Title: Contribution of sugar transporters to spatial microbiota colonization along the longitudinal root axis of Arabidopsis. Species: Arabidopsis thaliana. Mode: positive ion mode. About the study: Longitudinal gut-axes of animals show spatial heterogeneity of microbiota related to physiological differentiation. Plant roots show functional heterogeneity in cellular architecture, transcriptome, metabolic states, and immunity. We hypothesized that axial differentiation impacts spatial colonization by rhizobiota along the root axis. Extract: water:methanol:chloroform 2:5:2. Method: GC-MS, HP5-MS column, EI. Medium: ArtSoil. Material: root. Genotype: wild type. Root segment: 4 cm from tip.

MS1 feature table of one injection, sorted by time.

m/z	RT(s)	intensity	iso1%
332.159	1290	2.8e3	-
173.061	1290	2.8e3	-
297.116	1290	2.5e3	28
239.090	1290	1.9e4	19
189.075	1290	1.5e4	21
357.134	1290	1.5e4	24
137.059	1290	1.2e4	-
361.166	1290	1.0e4	33
129.036	1290	9.3e3	-
91.054	1290	8.2e3	13
103.056	1290	7.7e3	13
117.037	1290	7.1e3	-
131.036	1290	7.0e3	-
159.049	1290	5.4e3	-
331.153	1290	5.2e3	-
89.041	1290	4.1e3	-
157.066	1290	4.0e3	-
93.069	1290	3.1e3	-
231.102	1290	2.8e3	-
229.106	1290	2.8e3	-
119.044	1290	2.7e3	-
207.157	1290	2.5e3	-
319.154	1290	7.9e3	-
139.075	1290	7.7e3	13
169.067	1290	7.1e3	22
257.114	1290	5.9e3	-
133.045	1290	5.8e3	-
243.115	1290	5.5e3	-
271.113	1290	4.2e3	-
147.173	1290	3.7e3	-
203.089	1290	3.4e3	-
129.071	1291	1.4e4	-
305.140	1291	9.4e3	-
133.014	1291	8.6e3	-
143.053	1291	4.4e3	-
306.142	1291	3.3e3	-
220.099	1291	3.3e3	-
320.156	1291	3.1e3	-
291.124	1291	2.8e3	-
231.098	1291	2.8e3	-
